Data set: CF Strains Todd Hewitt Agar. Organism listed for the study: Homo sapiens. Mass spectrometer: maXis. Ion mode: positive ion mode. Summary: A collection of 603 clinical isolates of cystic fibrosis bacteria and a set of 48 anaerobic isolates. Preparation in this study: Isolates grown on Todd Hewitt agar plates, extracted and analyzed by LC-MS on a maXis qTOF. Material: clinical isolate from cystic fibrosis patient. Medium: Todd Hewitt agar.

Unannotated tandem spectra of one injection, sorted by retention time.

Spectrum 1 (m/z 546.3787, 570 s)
{121.0628, 15}
{137.0624, 16}
{181.0861, 13}
{183.0649, 31}
{377.1906, 25}
{432.2387, 15}
{434.2545, 22}
{435.2593, 12}
{437.2162, 12}
{489.3197, 18}
{543.4208, 12}
{544.3571, 40}
{544.4224, 12}
{546.3749, 100}

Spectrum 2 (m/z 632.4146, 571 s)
{211.0995, 21}
{244.1354, 17}
{280.1599, 9}
{293.1754, 15}
{308.1488, 10}
{460.2682, 9}
{461.2752, 8}
{520.2906, 9}
{572.3891, 26}
{573.3932, 11}
{577.3480, 9}
{629.5186, 9}
{630.3980, 23}
{632.4166, 100}

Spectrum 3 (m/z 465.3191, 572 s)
{71.8938, 11}
{98.9166, 12}
{109.0615, 15}
{132.0768, 12}
{141.0554, 35}
{183.0628, 11}
{242.0681, 13}
{245.2176, 12}
{351.1738, 20}
{353.1929, 25}
{353.2395, 20}
{405.3287, 11}
{463.3023, 31}
{465.3156, 100}

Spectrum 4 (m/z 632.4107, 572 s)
{203.1246, 13}
{266.1367, 21}
{285.0185, 13}
{293.1740, 27}
{299.0664, 12}
{300.0626, 16}
{308.1450, 27}
{356.0650, 16}
{515.3156, 14}
{571.3856, 14}
{572.3900, 28}
{630.3937, 20}
{630.6855, 12}
{632.4115, 100}

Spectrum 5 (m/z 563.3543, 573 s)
{151.0765, 26}
{169.0862, 24}
{184.8639, 16}
{197.0809, 31}
{197.1167, 26}
{310.3098, 18}
{391.2108, 37}
{392.2180, 21}
{451.2285, 32}
{503.3295, 41}
{504.3333, 36}
{504.3619, 23}
{561.3328, 27}
{563.3529, 100}

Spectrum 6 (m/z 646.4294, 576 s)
{212.1355, 7}
{223.0954, 9}
{234.1494, 16}
{241.1081, 7}
{262.1377, 17}
{281.1527, 9}
{403.2019, 7}
{474.2843, 10}
{515.3294, 8}
{586.4042, 21}
{587.4142, 9}
{589.3722, 17}
{644.4170, 14}
{646.4285, 100}

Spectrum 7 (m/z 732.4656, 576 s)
{165.0178, 8}
{242.8944, 8}
{292.2353, 9}
{306.1695, 21}
{385.1996, 9}
{461.2552, 9}
{542.7172, 8}
{560.3142, 11}
{589.5284, 9}
{672.4447, 21}
{687.4401, 18}
{729.5601, 8}
{730.4418, 8}
{732.4642, 100}

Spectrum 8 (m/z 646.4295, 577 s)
{234.1498, 11}
{241.1082, 6}
{262.1426, 6}
{280.1548, 23}
{472.2654, 4}
{474.2820, 9}
{475.2843, 4}
{534.3047, 12}
{535.3047, 4}
{586.4064, 12}
{587.4097, 8}
{590.4081, 4}
{644.4112, 8}
{646.4292, 100}

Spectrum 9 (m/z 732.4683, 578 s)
{89.0529, 8}
{150.0468, 7}
{249.1154, 9}
{306.1719, 23}
{307.1819, 8}
{324.1743, 9}
{498.2817, 8}
{561.4001, 8}
{672.4401, 14}
{673.4510, 8}
{687.4398, 21}
{688.4436, 22}
{730.4589, 12}
{732.4633, 100}

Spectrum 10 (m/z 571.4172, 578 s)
{104.9653, 10}
{130.1581, 9}
{133.0908, 9}
{139.0406, 9}
{139.1109, 9}
{205.1210, 12}
{216.9312, 12}
{219.1749, 13}
{221.0496, 15}
{249.1085, 10}
{254.1759, 9}
{340.2251, 9}
{462.7554, 10}
{571.4161, 100}

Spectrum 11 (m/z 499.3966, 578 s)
{84.0472, 16}
{109.1031, 14}
{123.0789, 12}
{155.0728, 11}
{182.8961, 11}
{184.8883, 23}
{218.1861, 11}
{221.1235, 12}
{235.9890, 11}
{363.2667, 11}
{399.2331, 12}
{430.4669, 14}
{444.3863, 11}
{499.3951, 100}

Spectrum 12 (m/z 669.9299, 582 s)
{87.0447, 28}
{132.1031, 24}
{132.1337, 15}
{200.1221, 15}
{201.1262, 16}
{203.1237, 38}
{229.1384, 38}
{280.1543, 19}
{298.1628, 15}
{319.2240, 17}
{341.1842, 17}
{568.4133, 21}
{667.5657, 15}
{669.9316, 100}

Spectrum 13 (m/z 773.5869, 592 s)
{145.0871, 14}
{163.1161, 11}
{184.0704, 15}
{195.0011, 13}
{196.0103, 12}
{219.1740, 22}
{221.1711, 12}
{313.2000, 11}
{389.2492, 12}
{413.2644, 11}
{413.2947, 15}
{579.5442, 13}
{662.2540, 11}
{773.5900, 100}

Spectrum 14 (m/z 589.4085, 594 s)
{153.0938, 10}
{165.0843, 10}
{180.1508, 10}
{190.1209, 10}
{199.1311, 100}
{200.1348, 23}
{226.1265, 9}
{230.1529, 9}
{234.1480, 9}
{259.1218, 8}
{286.1404, 21}
{304.1486, 9}
{365.1862, 9}
{413.2688, 23}

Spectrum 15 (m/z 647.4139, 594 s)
{207.0732, 15}
{235.1281, 15}
{243.1176, 14}
{281.1396, 36}
{302.1633, 16}
{312.3261, 26}
{406.3921, 19}
{413.2678, 29}
{533.2964, 14}
{538.3297, 24}
{587.3839, 16}
{645.4416, 25}
{645.5974, 14}
{647.4153, 100}

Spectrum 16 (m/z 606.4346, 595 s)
{121.1041, 22}
{157.1256, 23}
{189.1262, 19}
{216.1383, 21}
{217.1224, 22}
{235.1307, 39}
{258.1471, 34}
{276.1582, 100}
{322.1649, 93}
{336.1794, 31}
{364.1791, 23}
{382.1839, 21}
{434.2928, 34}
{606.4341, 51}

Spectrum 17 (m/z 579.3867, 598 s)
{77.0409, 8}
{170.0867, 7}
{174.1525, 8}
{261.1316, 6}
{391.1762, 7}
{409.1845, 7}
{410.7229, 6}
{465.2439, 17}
{467.2606, 12}
{521.3063, 8}
{576.3855, 7}
{576.4164, 7}
{577.3712, 50}
{579.3833, 100}

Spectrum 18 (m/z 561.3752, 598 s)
{147.0903, 14}
{160.1108, 14}
{172.0966, 15}
{198.0827, 14}
{205.0810, 14}
{282.2792, 27}
{334.1212, 15}
{449.2458, 15}
{457.2849, 20}
{522.3038, 16}
{542.4156, 17}
{559.3858, 42}
{559.5057, 22}
{561.3740, 100}

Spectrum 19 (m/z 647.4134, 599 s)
{217.1251, 25}
{235.1325, 50}
{263.1270, 21}
{281.1348, 60}
{282.1433, 11}
{299.1492, 12}
{300.1554, 11}
{475.2654, 19}
{535.2729, 14}
{536.2888, 12}
{587.3871, 28}
{589.3983, 12}
{645.4856, 14}
{647.4158, 100}

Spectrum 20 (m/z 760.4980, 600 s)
{107.9660, 14}
{183.2053, 15}
{197.0062, 14}
{214.0653, 18}
{265.1054, 18}
{274.1791, 16}
{378.1469, 15}
{420.3435, 17}
{449.2899, 15}
{699.4689, 19}
{756.4539, 14}
{757.4991, 33}
{758.4711, 17}
{760.4936, 100}

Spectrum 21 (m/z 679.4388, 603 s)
{87.0478, 9}
{195.1018, 16}
{221.0856, 13}
{239.0907, 42}
{293.1407, 10}
{338.3432, 11}
{381.2747, 9}
{423.2862, 9}
{577.4582, 16}
{607.3842, 12}
{619.4095, 9}
{664.4551, 10}
{677.4216, 37}
{679.4401, 100}

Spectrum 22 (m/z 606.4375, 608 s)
{258.1494, 7}
{276.1601, 36}
{277.1620, 7}
{304.1539, 16}
{305.1549, 9}
{322.1653, 100}
{323.1668, 13}
{388.2834, 8}
{434.2895, 21}
{435.2930, 12}
{546.4191, 15}
{547.4088, 6}
{603.4211, 6}
{606.4370, 18}

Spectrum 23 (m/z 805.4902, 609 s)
{157.1046, 15}
{415.1781, 96}
{416.1772, 27}
{471.2354, 100}
{472.2436, 34}
{527.3007, 80}
{528.3024, 47}
{563.2227, 31}
{581.2432, 17}
{583.2429, 16}
{620.2976, 19}
{675.3511, 26}
{731.4236, 31}
{802.5522, 18}

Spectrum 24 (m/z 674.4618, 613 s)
{230.1206, 18}
{248.1329, 21}
{293.1748, 31}
{294.1335, 81}
{295.1393, 25}
{335.2212, 44}
{361.2305, 19}
{391.2840, 23}
{421.2571, 21}
{475.3012, 17}
{477.3098, 25}
{478.3225, 26}
{533.3785, 17}
{674.4595, 100}

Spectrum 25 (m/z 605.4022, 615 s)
{133.0886, 14}
{276.1600, 15}
{297.2013, 16}
{322.1673, 72}
{323.1650, 44}
{348.2510, 18}
{421.2517, 26}
{421.4575, 14}
{434.2876, 23}
{493.2716, 16}
{495.2471, 16}
{603.4102, 26}
{603.4913, 15}
{605.4054, 100}

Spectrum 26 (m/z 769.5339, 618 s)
{308.1564, 48}
{314.2160, 29}
{332.1559, 52}
{334.1639, 33}
{352.1716, 62}
{389.1956, 29}
{408.2338, 33}
{421.2684, 46}
{422.2519, 43}
{430.2898, 32}
{477.3112, 38}
{580.4069, 35}
{767.5341, 33}
{769.5366, 100}

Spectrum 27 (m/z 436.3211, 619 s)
{105.0715, 12}
{107.9663, 11}
{109.1012, 11}
{164.0519, 11}
{184.8910, 12}
{200.0009, 14}
{204.0839, 11}
{235.1688, 11}
{307.9974, 12}
{319.2057, 12}
{320.8594, 11}
{351.2256, 14}
{381.2653, 12}
{436.3235, 100}

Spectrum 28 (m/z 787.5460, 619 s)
{87.0463, 20}
{117.0912, 17}
{122.0997, 28}
{273.1703, 20}
{323.1584, 18}
{404.8718, 18}
{412.9597, 21}
{567.4277, 26}
{593.4055, 38}
{620.4348, 18}
{727.5335, 51}
{728.5228, 21}
{785.5242, 26}
{787.5456, 100}

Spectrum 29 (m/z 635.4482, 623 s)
{157.0862, 19}
{215.7703, 11}
{251.0513, 10}
{363.1720, 18}
{409.2103, 13}
{419.2378, 11}
{475.2992, 18}
{521.3071, 27}
{523.3314, 15}
{524.3251, 19}
{525.3577, 10}
{632.4739, 10}
{633.4344, 65}
{635.4526, 100}

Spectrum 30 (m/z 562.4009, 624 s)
{282.2792, 35}
{307.1087, 47}
{308.1129, 13}
{309.3263, 41}
{310.3127, 36}
{363.1710, 100}
{364.1742, 43}
{365.1803, 13}
{419.2350, 60}
{475.2971, 25}
{515.3195, 13}
{559.5155, 27}
{560.3903, 13}
{560.5250, 14}

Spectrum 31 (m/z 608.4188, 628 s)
{86.0985, 26}
{105.0715, 23}
{151.0781, 22}
{153.0490, 22}
{184.8861, 40}
{258.0884, 25}
{272.9913, 27}
{309.3227, 25}
{391.7457, 26}
{493.3312, 25}
{495.2921, 23}
{605.4160, 42}
{606.4010, 26}
{608.4226, 100}

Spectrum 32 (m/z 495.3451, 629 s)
{77.0411, 18}
{90.9779, 16}
{91.0449, 16}
{158.9587, 18}
{189.0553, 18}
{316.8513, 15}
{383.2181, 18}
{448.3724, 15}
{455.3108, 24}
{457.3391, 16}
{464.4121, 15}
{493.4436, 20}
{493.5584, 16}
{495.3446, 100}

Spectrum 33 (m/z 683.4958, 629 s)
{151.0763, 8}
{176.0865, 8}
{302.2200, 8}
{306.1321, 17}
{335.2230, 8}
{352.1645, 8}
{419.2430, 8}
{496.3934, 8}
{515.3412, 8}
{519.3665, 100}
{520.3680, 33}
{571.3768, 9}
{573.3740, 8}
{683.4908, 25}

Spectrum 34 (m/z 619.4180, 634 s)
{137.0668, 14}
{209.1150, 13}
{247.9520, 14}
{367.2882, 12}
{373.1844, 13}
{429.2797, 15}
{502.4347, 13}
{507.2812, 26}
{508.2912, 14}
{573.3508, 12}
{616.4456, 20}
{617.4418, 16}
{617.8955, 19}
{619.4181, 100}

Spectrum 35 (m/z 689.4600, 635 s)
{137.1320, 13}
{158.9651, 14}
{181.9483, 17}
{270.1127, 12}
{309.1342, 26}
{438.2098, 12}
{497.2614, 13}
{551.5057, 13}
{560.5524, 12}
{577.3256, 17}
{646.3711, 15}
{686.4363, 20}
{687.4468, 19}
{689.4608, 100}

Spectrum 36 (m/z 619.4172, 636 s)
{107.9720, 45}
{117.0971, 53}
{132.9827, 48}
{216.9207, 44}
{240.2000, 44}
{240.2215, 55}
{353.2200, 43}
{355.3753, 47}
{415.2434, 48}
{507.2852, 100}
{508.3104, 62}
{553.2800, 46}
{561.4464, 50}
{573.3628, 43}

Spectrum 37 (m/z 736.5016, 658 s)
{122.1477, 14}
{135.0889, 14}
{195.0993, 17}
{236.0989, 14}
{239.0887, 48}
{257.0984, 16}
{258.1075, 14}
{282.0961, 14}
{297.1001, 16}
{623.3800, 18}
{673.4702, 16}
{733.4841, 61}
{734.5161, 52}
{736.4996, 100}

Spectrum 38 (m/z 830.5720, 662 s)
{166.0968, 8}
{200.1290, 9}
{226.9488, 13}
{261.1688, 10}
{335.1644, 8}
{420.8886, 8}
{590.3622, 10}
{703.4080, 8}
{717.4277, 8}
{720.5353, 8}
{755.4914, 13}
{806.8600, 8}
{828.5574, 36}
{830.5730, 100}

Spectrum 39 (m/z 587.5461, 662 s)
{113.1342, 10}
{132.9917, 11}
{169.0148, 10}
{177.0631, 10}
{184.8876, 10}
{226.9478, 14}
{233.1506, 10}
{290.8463, 12}
{311.2872, 11}
{445.2610, 9}
{465.3660, 11}
{504.9538, 9}
{548.6132, 9}
{587.5416, 100}

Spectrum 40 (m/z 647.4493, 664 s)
{149.0608, 10}
{190.1216, 10}
{193.0500, 15}
{211.0613, 45}
{229.0736, 27}
{286.1454, 15}
{322.1649, 18}
{350.1574, 16}
{378.2283, 11}
{406.2233, 9}
{490.3539, 11}
{535.3263, 16}
{587.4264, 23}
{647.4486, 100}

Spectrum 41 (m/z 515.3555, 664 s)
{90.9804, 18}
{135.0011, 16}
{169.0077, 16}
{176.0661, 29}
{185.8952, 18}
{243.1798, 16}
{373.2807, 16}
{399.3381, 15}
{469.3086, 26}
{470.3643, 14}
{473.2704, 14}
{480.3763, 14}
{513.4062, 30}
{515.3544, 100}

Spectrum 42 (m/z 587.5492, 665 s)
{158.9589, 12}
{163.0044, 14}
{163.1187, 15}
{176.0729, 13}
{191.1825, 13}
{226.9827, 12}
{251.9344, 14}
{256.9983, 11}
{361.0012, 12}
{487.5883, 13}
{537.4933, 12}
{544.3683, 12}
{553.3568, 12}
{587.5491, 100}

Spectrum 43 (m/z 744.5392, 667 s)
{148.0326, 6}
{164.0109, 6}
{207.1478, 7}
{589.3079, 11}
{590.3136, 11}
{630.4113, 9}
{631.3876, 7}
{632.4186, 8}
{633.4215, 15}
{645.3678, 16}
{646.3693, 7}
{684.5118, 8}
{742.5239, 14}
{744.5402, 100}

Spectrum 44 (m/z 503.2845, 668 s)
{107.0903, 16}
{135.0088, 15}
{162.0593, 13}
{173.9802, 14}
{184.9779, 12}
{208.8943, 13}
{252.8762, 19}
{275.1585, 13}
{301.2099, 12}
{302.8211, 14}
{361.3000, 14}
{457.2797, 32}
{501.4563, 14}
{503.2856, 100}

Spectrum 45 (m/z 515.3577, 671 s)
{134.0537, 53}
{175.0384, 100}
{176.0675, 60}
{182.9744, 61}
{223.8876, 52}
{243.1027, 50}
{245.1402, 54}
{337.7881, 48}
{338.8118, 63}
{398.0367, 50}
{402.6945, 58}
{443.3820, 53}
{471.4383, 48}
{513.4430, 47}

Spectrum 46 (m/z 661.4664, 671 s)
{162.9106, 9}
{176.0683, 11}
{177.1408, 10}
{226.0792, 9}
{359.4319, 9}
{459.0348, 11}
{477.3247, 15}
{623.4183, 11}
{639.7150, 9}
{648.2151, 9}
{654.3029, 10}
{658.5004, 28}
{659.5099, 18}
{661.4631, 100}

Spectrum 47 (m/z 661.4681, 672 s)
{175.1331, 17}
{177.0880, 18}
{199.0882, 15}
{216.9249, 20}
{226.9575, 25}
{336.1898, 19}
{354.1862, 15}
{420.3148, 16}
{476.6895, 15}
{477.3179, 24}
{489.3237, 18}
{549.3370, 25}
{601.4338, 16}
{661.4627, 100}

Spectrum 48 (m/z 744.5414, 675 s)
{251.0906, 3}
{269.1020, 7}
{305.1800, 4}
{308.1495, 13}
{309.1531, 4}
{310.1608, 3}
{572.3952, 4}
{573.3934, 5}
{632.4119, 7}
{684.5217, 14}
{685.5199, 3}
{688.5157, 3}
{742.5276, 14}
{744.5424, 100}

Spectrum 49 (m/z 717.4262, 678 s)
{90.9824, 14}
{151.1133, 14}
{175.1458, 15}
{178.1368, 17}
{242.2873, 15}
{293.1745, 18}
{390.0612, 15}
{497.2785, 100}
{498.2805, 89}
{544.9247, 16}
{577.5176, 22}
{605.3186, 22}
{661.3550, 38}
{717.4232, 22}

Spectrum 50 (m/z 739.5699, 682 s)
{244.1356, 21}
{251.0901, 23}
{262.1400, 30}
{290.1328, 30}
{306.1306, 25}
{308.1467, 100}
{309.1556, 21}
{575.4211, 49}
{576.4261, 27}
{630.3973, 21}
{684.5084, 21}
{735.4667, 33}
{736.4512, 31}
{737.5185, 21}

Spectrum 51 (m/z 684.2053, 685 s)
{149.0453, 36}
{167.0539, 29}
{225.0430, 50}
{226.0465, 26}
{239.0993, 39}
{299.0582, 40}
{324.9891, 37}
{341.0204, 34}
{355.0727, 90}
{356.0705, 30}
{359.0296, 64}
{360.0311, 61}
{429.0891, 100}
{430.0941, 38}

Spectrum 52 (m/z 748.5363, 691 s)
{116.0739, 15}
{175.0361, 15}
{216.9216, 18}
{310.7461, 15}
{311.0112, 15}
{357.1860, 18}
{402.2526, 18}
{611.5007, 15}
{666.5298, 46}
{667.5267, 16}
{688.5131, 40}
{744.5417, 18}
{745.5449, 29}
{748.5338, 100}

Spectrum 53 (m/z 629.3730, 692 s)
{102.1354, 3}
{158.9630, 5}
{226.9465, 2}
{232.8966, 3}
{342.2155, 3}
{373.1386, 3}
{378.7584, 2}
{398.0758, 2}
{402.4666, 3}
{440.1826, 3}
{483.7108, 2}
{527.3419, 3}
{627.4549, 2}
{629.3742, 100}

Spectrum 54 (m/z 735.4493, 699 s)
{87.0459, 16}
{107.0490, 18}
{125.0808, 14}
{130.1596, 29}
{159.9755, 16}
{226.9511, 23}
{294.9472, 17}
{320.1473, 15}
{423.2348, 14}
{491.1591, 15}
{551.3290, 26}
{592.5406, 15}
{679.4559, 20}
{735.4503, 100}

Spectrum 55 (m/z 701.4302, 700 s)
{117.0952, 7}
{137.1321, 7}
{178.0943, 6}
{277.1796, 7}
{293.1573, 7}
{297.2833, 8}
{311.2077, 6}
{558.7374, 7}
{563.5172, 8}
{564.5001, 15}
{675.4555, 7}
{698.4525, 8}
{698.9492, 14}
{701.4291, 100}

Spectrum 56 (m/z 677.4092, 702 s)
{126.8385, 44}
{230.1557, 39}
{266.1801, 39}
{334.2340, 43}
{337.2318, 53}
{417.2513, 51}
{493.0143, 47}
{511.2496, 78}
{512.2714, 45}
{567.3181, 100}
{624.3999, 44}
{674.5298, 48}
{675.3937, 40}
{675.4450, 39}

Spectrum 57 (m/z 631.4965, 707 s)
{418.2526, 20}
{442.2521, 15}
{474.3127, 100}
{475.3165, 15}
{530.3758, 98}
{531.3789, 30}
{532.3712, 20}
{554.3718, 15}
{586.4395, 24}
{587.4359, 23}
{587.5620, 17}
{628.7583, 16}
{629.1088, 14}
{629.6132, 17}

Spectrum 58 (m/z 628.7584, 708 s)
{132.0997, 8}
{215.1432, 8}
{237.2154, 9}
{248.1684, 9}
{286.1542, 8}
{300.2834, 8}
{503.3358, 8}
{530.3789, 15}
{531.3662, 17}
{586.4420, 100}
{586.5317, 10}
{587.3355, 8}
{587.4407, 22}
{628.7634, 14}

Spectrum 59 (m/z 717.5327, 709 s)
{88.0519, 18}
{130.1599, 33}
{134.0992, 13}
{213.1179, 18}
{242.1851, 13}
{257.1475, 12}
{424.9486, 14}
{474.3148, 51}
{475.3210, 25}
{530.3746, 57}
{531.3820, 24}
{577.5146, 12}
{586.4357, 100}
{587.4384, 72}

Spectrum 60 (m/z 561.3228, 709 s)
{281.1114, 10}
{282.2885, 20}
{299.3049, 10}
{310.2993, 13}
{387.1445, 12}
{411.2669, 11}
{458.8625, 17}
{471.5020, 12}
{509.8129, 16}
{515.3270, 14}
{515.4841, 15}
{559.3819, 48}
{559.5144, 28}
{561.3271, 100}

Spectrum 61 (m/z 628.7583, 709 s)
{157.1040, 9}
{186.1225, 18}
{273.1888, 10}
{285.8474, 11}
{313.7300, 9}
{314.9636, 8}
{409.7646, 8}
{474.3106, 16}
{501.5563, 8}
{530.3771, 43}
{586.4366, 100}
{587.4452, 41}
{623.6050, 9}
{625.4133, 13}

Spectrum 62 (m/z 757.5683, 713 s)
{176.0729, 11}
{203.1272, 12}
{210.9008, 13}
{223.0607, 9}
{226.9536, 15}
{409.2821, 10}
{515.3792, 10}
{534.8173, 10}
{582.3823, 10}
{645.4287, 14}
{646.4393, 14}
{702.4659, 10}
{743.5182, 10}
{757.5677, 100}

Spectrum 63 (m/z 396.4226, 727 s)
{61.0182, 11}
{130.1562, 14}
{135.0115, 15}
{159.9660, 12}
{162.9982, 13}
{208.8862, 11}
{214.1072, 15}
{226.9624, 12}
{245.1191, 13}
{340.3697, 11}
{353.3047, 11}
{379.3328, 12}
{380.3105, 12}
{396.4230, 100}

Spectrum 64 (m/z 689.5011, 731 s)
{57.0311, 11}
{149.0602, 10}
{216.9237, 29}
{226.9527, 54}
{243.0717, 11}
{269.8325, 17}
{298.1998, 14}
{318.8577, 11}
{320.8593, 12}
{465.3032, 12}
{577.3678, 41}
{643.4866, 11}
{687.4586, 19}
{689.4968, 100}

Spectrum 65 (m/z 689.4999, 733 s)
{175.0333, 8}
{216.9238, 15}
{222.1037, 8}
{226.9488, 14}
{297.1334, 7}
{325.7099, 8}
{465.2444, 12}
{505.5648, 8}
{577.3731, 28}
{578.3794, 11}
{686.4404, 8}
{687.5367, 9}
{687.5457, 8}
{689.4991, 100}

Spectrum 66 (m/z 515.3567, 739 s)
{90.9790, 12}
{107.9666, 11}
{120.9911, 12}
{172.7949, 11}
{174.0173, 11}
{175.0356, 12}
{176.0677, 31}
{226.9493, 16}
{227.9579, 11}
{283.2753, 11}
{329.3298, 11}
{475.0084, 11}
{513.4027, 11}
{515.3568, 100}

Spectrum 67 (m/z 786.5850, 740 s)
{128.9523, 14}
{216.9235, 27}
{270.9763, 13}
{312.0862, 14}
{318.1378, 12}
{323.2999, 13}
{328.9541, 14}
{376.1910, 12}
{391.1111, 15}
{478.3360, 17}
{505.0688, 12}
{757.5123, 15}
{784.5589, 36}
{786.5844, 100}

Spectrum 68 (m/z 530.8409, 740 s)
{89.9879, 14}
{90.9786, 14}
{107.9706, 17}
{158.9633, 74}
{223.8849, 13}
{226.9231, 15}
{226.9507, 100}
{244.0617, 14}
{322.2428, 14}
{346.9879, 14}
{450.9533, 14}
{463.0049, 14}
{487.3925, 15}
{529.3401, 15}

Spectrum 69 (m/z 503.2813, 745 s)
{119.0540, 14}
{185.9108, 16}
{216.9158, 18}
{242.9371, 14}
{252.8805, 22}
{264.9518, 15}
{308.8963, 14}
{367.1556, 15}
{399.2323, 26}
{457.2744, 18}
{500.3944, 16}
{501.3271, 19}
{501.3911, 28}
{503.2824, 100}

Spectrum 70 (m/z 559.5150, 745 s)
{90.9763, 45}
{128.0118, 30}
{158.9622, 26}
{176.0726, 26}
{184.8903, 42}
{202.9936, 31}
{216.9242, 26}
{220.9572, 25}
{226.9547, 37}
{383.7447, 27}
{499.4033, 32}
{516.3143, 26}
{536.8641, 39}
{559.5132, 100}

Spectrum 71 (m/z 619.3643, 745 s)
{111.1156, 17}
{117.0883, 14}
{134.9983, 12}
{175.0323, 13}
{184.8822, 15}
{200.8806, 13}
{233.1719, 14}
{264.9227, 12}
{283.0074, 14}
{348.0269, 14}
{505.4230, 13}
{511.2526, 12}
{617.4683, 12}
{619.3621, 100}

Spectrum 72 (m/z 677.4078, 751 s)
{175.9680, 13}
{227.0397, 15}
{243.9434, 15}
{270.9733, 13}
{314.7709, 15}
{345.2345, 14}
{345.2899, 14}
{393.8912, 13}
{404.9996, 16}
{433.4094, 14}
{591.4021, 14}
{675.4516, 22}
{675.5527, 19}
{677.4089, 100}

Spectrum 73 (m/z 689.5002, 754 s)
{158.9660, 6}
{226.9507, 12}
{395.9312, 6}
{465.2508, 10}
{467.2577, 8}
{535.3366, 8}
{550.9957, 7}
{577.3770, 22}
{579.3862, 11}
{591.3944, 22}
{592.4102, 7}
{647.4619, 16}
{686.4528, 9}
{689.4999, 100}

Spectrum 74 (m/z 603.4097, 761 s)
{134.0171, 22}
{135.0038, 34}
{162.0544, 15}
{175.9551, 15}
{176.0764, 15}
{233.0794, 15}
{313.2848, 14}
{330.9475, 18}
{353.1286, 15}
{420.2556, 19}
{443.9019, 14}
{568.3663, 17}
{601.4703, 23}
{603.4128, 100}

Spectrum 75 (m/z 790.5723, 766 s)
{46.9138, 17}
{200.1146, 18}
{218.9315, 19}
{226.9473, 29}
{263.1650, 17}
{279.0977, 23}
{290.9848, 17}
{407.9141, 17}
{545.4042, 18}
{674.5016, 17}
{708.3821, 17}
{743.9656, 17}
{788.2541, 18}
{790.5715, 100}

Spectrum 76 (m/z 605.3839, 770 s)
{90.0595, 10}
{134.0836, 14}
{307.2024, 10}
{405.2118, 13}
{421.3357, 10}
{474.1235, 11}
{516.3127, 12}
{537.3972, 100}
{538.3959, 46}
{539.4047, 14}
{541.8115, 14}
{564.3397, 10}
{602.5222, 10}
{603.4097, 30}

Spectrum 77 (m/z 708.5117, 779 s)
{439.1997, 9}
{495.2665, 51}
{496.2746, 19}
{551.3281, 76}
{552.3320, 51}
{553.3290, 10}
{607.3904, 100}
{608.3948, 42}
{609.3932, 10}
{610.4170, 7}
{663.4532, 91}
{664.4586, 42}
{665.4592, 7}
{708.5152, 6}

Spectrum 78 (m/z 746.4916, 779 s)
{269.9932, 11}
{495.2641, 45}
{551.3295, 100}
{552.3311, 24}
{607.3931, 92}
{607.4587, 20}
{608.3956, 23}
{609.3796, 17}
{609.3980, 16}
{609.4106, 15}
{663.4572, 56}
{664.4559, 41}
{665.4482, 20}
{685.4299, 32}

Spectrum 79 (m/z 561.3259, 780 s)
{135.0011, 11}
{173.0162, 16}
{264.9819, 11}
{267.0278, 11}
{292.1201, 15}
{318.6868, 14}
{438.2809, 11}
{450.2136, 12}
{515.3220, 25}
{522.4100, 11}
{537.6402, 12}
{559.3804, 69}
{559.5132, 29}
{561.3273, 100}

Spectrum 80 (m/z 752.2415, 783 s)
{87.0154, 14}
{88.0858, 15}
{470.2256, 12}
{551.1294, 15}
{552.1430, 15}
{552.1813, 11}
{607.1815, 19}
{608.1755, 18}
{609.1913, 21}
{663.2198, 16}
{665.2294, 18}
{685.1973, 100}
{686.1997, 26}
{748.2856, 16}

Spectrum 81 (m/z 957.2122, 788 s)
{90.9650, 10}
{141.0718, 9}
{226.9107, 100}
{294.8868, 29}
{296.2445, 9}
{297.9798, 11}
{352.8446, 10}
{410.7934, 10}
{463.9913, 11}
{498.8148, 11}
{685.3145, 25}
{686.3240, 21}
{686.4042, 10}
{813.8665, 10}

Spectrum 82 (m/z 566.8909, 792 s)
{90.9765, 10}
{120.9930, 6}
{158.9653, 68}
{159.9683, 5}
{162.0472, 6}
{217.0900, 8}
{226.9520, 100}
{227.0130, 6}
{227.9597, 12}
{228.9580, 9}
{252.8791, 5}
{294.9512, 6}
{362.9201, 5}
{552.5349, 6}

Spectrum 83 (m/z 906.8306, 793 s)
{124.0889, 24}
{226.9510, 46}
{227.9531, 22}
{242.2840, 100}
{243.2867, 44}
{247.1628, 37}
{294.9465, 18}
{362.9263, 42}
{430.9130, 49}
{498.8990, 44}
{607.3820, 19}
{634.8734, 18}
{663.4538, 46}
{664.4656, 19}

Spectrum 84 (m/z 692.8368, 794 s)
{83.0879, 12}
{90.9788, 18}
{109.1034, 11}
{158.9649, 19}
{216.9241, 48}
{226.9516, 100}
{352.9010, 18}
{362.9305, 16}
{402.8425, 12}
{488.8717, 13}
{549.4830, 18}
{551.4954, 20}
{607.3884, 25}
{624.8896, 13}
